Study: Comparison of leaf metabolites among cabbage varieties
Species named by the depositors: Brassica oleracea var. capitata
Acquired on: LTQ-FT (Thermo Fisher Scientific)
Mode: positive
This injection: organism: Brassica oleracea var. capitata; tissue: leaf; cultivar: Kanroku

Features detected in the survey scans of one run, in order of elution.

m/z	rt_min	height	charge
379.967	8.16	1.1e4	-
249.206	8.19	1.9e4	-
379.029	8.19	7.8e3	-
236.184	8.22	3.0e4	-
540.946	8.22	2.6e4	-
308.000	8.22	1.3e4	-
402.087	8.22	1.1e4	-
351.013	8.29	9.4e3	-
159.113	8.32	2.2e4	-
391.283	8.32	1.0e4	-
329.006	8.32	9.2e3	-
310.113	8.32	9.2e3	-
198.185	8.32	8.7e3	-
379.038	8.35	4.3e4	-
378.039	8.35	2.8e4	-
382.029	8.35	1.8e4	-
230.990	8.38	1.1e4	-
810.452	8.38	6.8e3	2
324.207	8.41	1.1e4	-
224.185	8.48	1.1e4	-
612.207	8.54	2.1e4	1
469.353	8.54	1.7e4	-
610.211	8.54	1.4e4	-
309.997	8.57	8.3e3	-
753.066	8.57	8.3e3	-
607.264	8.57	7.6e3	-
366.285	8.60	8.0e3	-
541.280	8.63	1.1e4	-
159.113	8.66	2.8e4	-
224.185	8.66	8.7e3	-
441.066	8.66	8.1e3	-
640.286	8.66	7.6e3	-
611.215	8.66	6.7e3	-
249.206	8.71	1.9e4	-
382.029	8.71	1.4e4	-
1102.621	8.74	8.4e3	-
812.420	8.74	6.8e3	-
308.091	8.80	2.0e4	-
224.185	8.80	1.2e4	-
1121.730	8.80	9.8e3	-
470.356	8.80	9.5e3	-
269.814	8.80	8.9e3	-
612.289	8.83	6.8e3	-
267.236	8.83	6.3e3	-
324.207	8.90	8.9e3	-
906.426	8.97	7.2e3	-
380.040	9.00	6.3e3	-
210.061	9.03	1.4e4	-
171.076	9.03	1.1e4	-
195.087	9.06	1.2e4	-
811.878	9.06	6.3e3	-
811.401	9.09	2.3e4	-
381.035	9.09	1.9e4	-
379.029	9.09	6.7e3	-
391.284	9.13	1.3e4	-
198.185	9.13	8.9e3	-
249.206	9.17	2.1e4	-
811.904	9.17	7.5e3	-
610.296	9.20	9.4e3	-
359.753	9.20	8.1e3	-
360.150	9.20	7.3e3	-
236.184	9.23	3.1e4	-
818.412	9.27	1.4e4	-
1146.753	9.27	1.3e4	-
215.850	9.27	8.5e3	-
259.092	9.30	7.3e3	-
171.076	9.33	1.8e4	-
540.605	9.33	7.6e3	-
469.353	9.36	2.4e4	-
249.206	9.36	1.8e4	-
210.061	9.36	8.7e3	-
269.809	9.36	7.0e3	-
381.035	9.43	1.7e4	-
551.351	9.46	1.9e4	-
1119.650	9.46	7.4e3	-
1102.623	9.49	7.2e3	-
324.207	9.52	1.5e4	-
198.185	9.55	9.7e3	-
359.746	9.55	8.5e3	-
541.280	9.58	7.7e3	-
224.185	9.63	1.1e4	-
309.997	9.63	9.0e3	-
1147.756	9.66	8.6e3	-
236.184	9.69	2.7e4	-
380.036	9.72	7.3e3	-
1104.706	9.75	1.0e4	-
198.185	9.75	7.5e3	-
551.351	9.78	1.6e4	-
359.751	9.78	8.1e3	-
607.265	9.78	6.4e3	-
469.353	9.82	3.3e4	-
470.357	9.82	1.7e4	-
382.029	9.86	1.1e4	-
811.376	9.89	1.4e4	-
551.852	9.89	1.1e4	-
223.478	9.89	6.8e3	-
469.353	9.96	2.7e4	-
236.184	10.01	3.1e4	-
1140.653	10.01	7.1e3	-
280.085	10.08	3.7e4	-
198.185	10.08	9.5e3	-
834.407	10.08	7.3e3	-
324.207	10.11	1.0e4	-
195.087	10.11	8.8e3	-
437.971	10.16	3.5e4	-
210.057	10.16	2.7e4	-
381.035	10.19	1.5e4	-
906.930	10.19	1.5e4	2
171.076	10.19	9.1e3	-
281.008	10.19	7.9e3	-
438.980	10.22	5.1e4	-
409.015	10.22	1.9e4	-
162.076	10.22	1.5e4	-
409.008	10.22	1.2e4	-
382.029	10.22	9.8e3	-
801.307	10.22	8.1e3	-
438.967	10.22	7.6e3	-
427.029	10.22	7.6e3	-
601.046	10.25	2.3e4	-
234.061	10.25	2.3e4	-
631.007	10.25	1.8e4	-
230.990	10.25	1.7e4	-
599.057	10.25	1.2e4	-
193.034	10.25	1.1e4	-
224.185	10.25	1.0e4	-
619.056	10.25	1.0e4	-
210.062	10.27	2.1e4	-
437.960	10.27	1.3e4	-
236.184	10.31	2.9e4	-
329.006	10.34	1.1e4	-
281.008	10.34	1.0e4	-
322.034	10.34	8.4e3	-
324.207	10.37	9.9e3	-
381.035	10.40	1.3e4	-
266.232	10.42	3.2e4	1
235.183	10.42	2.0e4	-
249.206	10.45	1.9e4	-
1120.727	10.50	2.3e4	-
541.280	10.50	1.3e4	-
380.037	10.50	7.5e3	-
469.348	10.50	6.1e3	-
382.029	10.53	1.2e4	-
1104.705	10.53	7.5e3	-
164.074	10.56	6.5e3	-
612.208	10.59	2.2e4	-
198.185	10.59	9.8e3	-
540.946	10.62	2.9e4	-
381.035	10.62	1.2e4	-
324.206	10.62	1.0e4	-
469.353	10.68	3.0e4	-
332.133	10.68	1.4e4	-
171.076	10.73	2.0e4	-
391.284	10.73	1.1e4	-
236.184	10.76	3.3e4	-
382.029	10.76	1.0e4	-
332.134	10.79	3.9e4	-
259.092	10.85	4.4e4	-
171.076	10.85	3.5e4	-
1146.752	10.85	1.5e4	-
811.878	10.85	7.2e3	-
171.077	10.85	7.1e3	-
259.087	10.85	6.1e3	-
1123.676	10.91	1.8e4	1
223.107	10.91	8.2e3	-
269.810	10.91	7.4e3	-
182.081	10.96	1.1e4	-
1139.652	10.96	1.0e4	-
269.813	10.96	9.6e3	-
382.028	10.96	9.6e3	-
324.206	10.96	8.3e3	-
224.185	10.99	9.5e3	-
380.040	10.99	6.8e3	-
551.852	11.02	1.3e4	-
469.353	11.09	4.3e4	-
381.035	11.12	1.6e4	-
274.006	11.20	6.5e3	-
307.083	11.23	4.1e4	2
613.159	11.23	2.3e4	-
334.149	11.23	1.3e4	-
307.081	11.23	1.0e4	-
498.197	11.23	9.4e3	-
307.076	11.23	7.7e3	-
819.414	11.23	7.5e3	-
541.280	11.26	1.2e4	-
1140.653	11.26	9.1e3	-
269.808	11.26	7.2e3	-
611.214	11.26	7.0e3	-
236.184	11.29	3.0e4	-
249.206	11.29	1.6e4	-
223.108	11.32	1.1e4	-
195.087	11.32	9.0e3	-
834.907	11.32	6.4e3	-
381.035	11.35	1.4e4	-
224.185	11.35	1.2e4	-
391.284	11.38	1.4e4	-
811.918	11.43	2.2e4	-
470.356	11.43	1.8e4	-
268.061	11.43	9.8e3	-
198.185	11.43	9.0e3	-
236.184	11.46	2.6e4	-
182.081	11.46	1.9e4	-
324.207	11.46	1.1e4	-
377.032	11.46	8.4e3	-
294.264	11.46	7.3e3	-
195.087	11.46	7.2e3	-
173.128	11.49	2.7e4	-
381.035	11.49	1.5e4	-
182.080	11.52	1.5e4	-
1147.755	11.52	1.3e4	-
812.416	11.52	8.4e3	-
751.069	11.52	6.5e3	-
182.081	11.61	2.0e4	-
469.347	11.61	6.6e3	-
223.108	11.66	2.1e4	-
1233.791	11.66	1.7e4	-
811.398	11.66	1.6e4	-
1118.641	11.66	1.0e4	-
132.102	11.69	1.7e4	-
173.126	11.72	2.6e4	-
263.141	11.72	2.2e4	-
380.300	11.72	2.1e4	-
149.074	11.72	1.2e4	-
810.937	11.72	1.1e4	-
198.185	11.72	9.3e3	-
249.206	11.75	1.5e4	-
380.037	11.75	8.1e3	-
1119.649	11.75	6.8e3	-
224.185	11.78	1.1e4	-
235.182	11.80	2.0e4	-
149.074	11.83	1.8e4	-
1123.677	11.83	1.8e4	-
755.062	11.83	1.1e4	-
313.121	11.83	9.6e3	-
818.411	11.88	1.1e4	-
266.232	11.91	2.6e4	-
382.029	11.91	1.1e4	-
540.611	11.94	3.3e4	-
236.184	11.94	3.1e4	-
612.207	11.94	2.7e4	-
470.356	11.94	1.7e4	-
132.101	12.03	4.3e4	-
811.402	12.03	4.2e4	-
380.300	12.06	3.3e4	-
264.144	12.06	2.4e4	-
1495.798	12.10	4.2e4	-
380.023	12.10	2.8e4	-
223.478	12.10	2.7e4	-
610.295	12.10	1.6e4	-
132.101	12.13	2.1e4	-
173.129	12.15	5.3e4	-
1232.788	12.15	4.5e4	1
319.149	12.18	3.3e4	-
263.146	12.18	2.9e4	-
377.041	12.21	4.8e4	-
182.079	12.23	3.5e4	-
223.104	12.23	2.3e4	-
379.038	12.26	4.1e4	-
223.106	12.26	3.5e4	-
263.088	12.26	3.0e4	-
540.945	12.29	2.0e4	-
381.035	12.33	1.6e4	-
1123.674	12.33	1.6e4	-
810.436	12.36	1.3e4	-
1147.755	12.36	1.2e4	-
266.232	12.39	2.5e4	-
540.612	12.42	3.8e4	-
173.130	12.48	4.3e4	-
174.131	12.51	5.0e4	-
132.102	12.51	4.9e4	-
380.300	12.51	3.3e4	-
338.253	12.51	1.6e4	-
308.000	12.51	1.4e4	-
1232.790	12.56	4.5e4	-
811.908	12.58	2.5e4	-
1119.653	12.58	1.3e4	-
223.479	12.58	1.2e4	-
236.184	12.64	2.8e4	-
610.210	12.67	2.0e4	1
753.065	12.67	1.3e4	-
612.208	12.70	3.1e4	-
268.061	12.70	1.2e4	-
323.068	12.78	2.6e4	-
382.029	12.78	1.1e4	-
645.131	12.84	4.2e4	-
323.062	12.84	1.6e4	-
274.006	12.87	1.1e4	-
610.295	12.87	7.6e3	-
294.264	12.90	1.2e4	-
1102.623	12.90	7.8e3	-
469.339	12.90	6.3e3	-
469.353	12.93	5.1e4	1
206.102	12.93	2.5e4	-
249.206	12.93	1.5e4	-
796.271	12.93	9.3e3	-
195.087	12.93	8.2e3	-
215.850	12.93	7.6e3	-
540.939	12.96	7.1e3	-
309.997	12.96	6.4e3	-
798.287	13.00	4.9e4	-
781.260	13.00	3.5e4	-
235.183	13.00	2.3e4	-
609.234	13.00	6.8e3	-
540.946	13.06	4.2e4	-
198.185	13.06	1.1e4	-
391.284	13.06	1.0e4	-
268.061	13.09	1.4e4	-
308.269	13.09	1.0e4	-
539.606	13.09	9.0e3	-
249.206	13.16	1.5e4	-
325.138	13.19	1.2e4	-
812.419	13.19	1.1e4	-
195.087	13.19	1.1e4	-
222.037	13.19	7.0e3	-
519.181	13.27	4.6e4	-
324.207	13.27	1.1e4	-
269.813	13.27	8.2e3	-
540.593	13.27	7.1e3	-
382.029	13.30	1.2e4	-
811.904	13.30	1.1e4	-
224.186	13.30	9.0e3	-
607.264	13.30	6.2e3	-
612.289	13.33	7.5e3	-
268.061	13.36	1.3e4	-
1118.643	13.36	1.1e4	-
309.997	13.36	1.0e4	-
540.604	13.36	7.8e3	-
540.612	13.39	5.2e4	-
274.006	13.39	1.3e4	-
611.214	13.39	6.1e3	-
376.042	13.42	2.4e4	-
469.339	13.42	7.1e3	-
541.281	13.47	1.6e4	-
249.206	13.47	1.5e4	-
1121.731	13.47	6.8e3	-
325.139	13.50	5.0e4	-
268.061	13.50	1.6e4	-
495.114	13.50	8.1e3	-
471.149	13.50	6.9e3	-
381.035	13.53	1.8e4	-
224.185	13.53	1.0e4	-
382.028	13.53	9.9e3	-
489.160	13.56	2.7e4	1
506.186	13.56	1.7e4	-
471.149	13.56	1.6e4	-
379.029	13.56	8.5e3	-
198.185	13.59	1.3e4	-
308.000	13.62	1.0e4	-
308.269	13.62	8.8e3	-
379.038	13.65	4.9e4	-
224.185	13.65	1.1e4	-
360.132	13.72	1.7e4	-
325.144	13.72	7.7e3	-
222.037	13.72	7.0e3	-
207.159	13.72	6.8e3	-
470.356	13.75	2.6e4	-
381.035	13.75	1.6e4	-
143.118	13.75	7.4e3	-
1101.736	13.75	6.9e3	-
469.353	13.78	5.1e4	-
1146.753	13.78	2.2e4	-
320.134	13.78	1.3e4	-
380.037	13.78	1.0e4	-
249.206	13.81	1.4e4	-
268.061	13.81	1.3e4	-
236.184	13.84	4.5e4	-
382.029	13.84	1.5e4	-
173.128	13.84	8.9e3	-
1121.732	13.84	8.8e3	-
1148.759	13.84	7.0e3	-
328.160	13.87	4.1e4	-
381.035	13.87	2.0e4	-
266.232	13.92	3.8e4	1
247.129	13.92	2.1e4	-
224.185	13.92	1.5e4	-
324.207	13.95	9.7e3	-
812.413	13.95	9.0e3	-
613.211	13.97	8.3e3	-
236.184	14.00	3.8e4	-
811.879	14.00	8.3e3	-
810.955	14.00	7.6e3	-
381.035	14.03	2.3e4	-
413.199	14.03	1.0e4	-
269.811	14.03	6.5e3	-
470.357	14.06	2.3e4	-
1495.791	14.06	1.0e4	-
308.269	14.06	9.5e3	-
1147.756	14.09	1.8e4	-
235.185	14.09	6.5e3	-
267.097	14.13	2.4e4	-
226.071	14.16	1.9e4	-
391.284	14.16	1.1e4	-
810.937	14.16	1.1e4	-
195.087	14.16	8.2e3	-
199.029	14.16	7.0e3	-
224.185	14.19	1.4e4	-
1101.736	14.19	8.7e3	-
607.264	14.19	7.0e3	-
611.264	14.19	6.8e3	-
378.039	14.22	3.0e4	-
489.145	14.22	8.4e3	-
